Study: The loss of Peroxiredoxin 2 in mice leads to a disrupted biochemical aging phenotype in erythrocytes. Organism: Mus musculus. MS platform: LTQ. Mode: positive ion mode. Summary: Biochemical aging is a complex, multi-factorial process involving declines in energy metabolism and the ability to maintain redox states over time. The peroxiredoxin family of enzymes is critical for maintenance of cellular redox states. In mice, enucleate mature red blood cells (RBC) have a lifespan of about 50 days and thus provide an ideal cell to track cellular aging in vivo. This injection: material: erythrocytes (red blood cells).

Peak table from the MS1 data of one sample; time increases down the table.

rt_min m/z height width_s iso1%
5.70 775.6 1.2e4 6 -
5.70 141.2 1.0e4 10 -
5.70 521.4 8.6e3 3 -
5.70 878.9 8.6e3 5 -
5.70 116.2 6.7e3 3 -
5.71 817.6 4.3e4 7 -
5.71 511.9 2.5e4 2 -
5.71 823.6 1.6e4 6 -
5.71 963.6 1.4e4 4 -
5.71 777.0 1.3e4 2 -
5.71 965.3 1.2e4 3 -
5.71 623.4 1.1e4 3 -
5.71 406.3 1.1e4 9 -
5.71 799.9 1.0e4 5 -
5.71 444.1 9.3e3 5 -
5.71 261.2 8.2e3 6 -
5.71 819.4 3.2e4 8 -
5.71 790.2 1.6e4 3 -
5.71 295.2 1.6e4 6 -
5.71 258.2 1.2e4 3 -
5.71 779.4 1.2e4 5 -
5.71 625.6 6.9e3 4 -
5.72 763.5 5.5e4 8 -
5.72 310.4 2.3e4 2 -
5.72 751.7 1.6e4 3 -
5.72 340.4 1.4e4 7 -
5.72 788.3 1.3e4 3 -
5.72 918.3 8.1e3 4 -
5.73 813.5 4.2e4 4 -
5.73 802.6 3.0e4 2 -
5.73 819.8 3.0e4 5 -
5.73 628.5 2.5e4 2 33
5.73 728.5 2.3e4 6 52
5.73 932.2 1.1e4 3 -
5.73 685.6 9.9e3 5 -
5.73 930.5 9.8e3 4 -
5.73 399.2 4.1e4 2 -
5.73 584.5 2.4e4 3 -
5.73 614.2 2.3e4 2 -
5.73 400.2 2.2e4 2 -
5.73 626.1 2.2e4 2 -
5.73 540.4 2.2e4 2 55
5.73 780.9 2.1e4 4 -
5.73 608.3 2.0e4 4 -
5.73 632.3 1.8e4 2 -
5.73 587.5 1.7e4 4 -
5.73 652.5 1.2e4 7 -
5.73 535.5 8.0e3 4 -
5.74 504.3 4.0e4 2 35
5.74 591.5 1.4e4 10 -
5.74 750.3 1.3e4 6 -
5.74 530.8 1.3e4 2 -
5.74 315.2 1.3e4 8 -
5.74 634.3 1.1e4 2 -
5.74 683.4 1.1e4 4 -
5.74 776.4 1.1e4 3 -
5.74 721.5 9.6e3 4 -
5.74 654.3 9.1e3 2 -
5.74 673.9 8.5e3 5 -
5.74 650.5 6.8e3 2 -
5.75 496.3 2.5e4 7 -
5.75 329.0 1.4e4 3 -
5.75 635.4 1.4e4 4 -
5.75 582.5 1.0e4 3 -
5.75 707.5 7.0e3 4 67
5.75 457.4 2.7e4 3 -
5.75 452.3 2.6e4 3 -
5.75 243.2 1.2e4 10 -
5.75 381.3 9.0e3 3 -
5.75 143.2 8.7e3 2 -
5.75 681.2 7.3e3 6 -
5.76 816.5 3.9e4 10 -
5.76 368.3 2.6e4 4 -
5.76 888.6 1.4e4 2 -
5.76 502.7 1.3e4 3 -
5.76 880.2 1.3e4 4 -
5.76 319.3 1.1e4 7 -
5.76 624.2 9.5e3 4 -
5.76 433.6 9.0e3 3 -
5.77 481.6 4.0e4 4 -
5.77 343.4 3.2e4 8 -
5.77 364.3 2.5e4 3 -
5.77 345.1 2.5e4 4 -
5.77 804.6 2.5e4 4 -
5.77 365.3 2.3e4 5 -
5.77 174.2 2.0e4 12 -
5.77 228.2 1.9e4 3 -
5.77 780.2 1.8e4 3 -
5.77 754.3 1.6e4 4 -
5.77 696.2 1.6e4 4 -
5.77 758.5 1.5e4 4 -
5.77 857.2 1.4e4 4 -
5.77 118.2 1.2e4 2 -
5.77 260.2 9.4e3 13 -
5.77 552.2 9.1e3 3 -
5.77 686.3 8.5e3 3 -
5.77 609.6 8.5e3 3 -
5.77 674.5 8.2e3 2 -
5.77 493.2 6.8e3 4 -
5.77 305.2 6.4e3 3 -
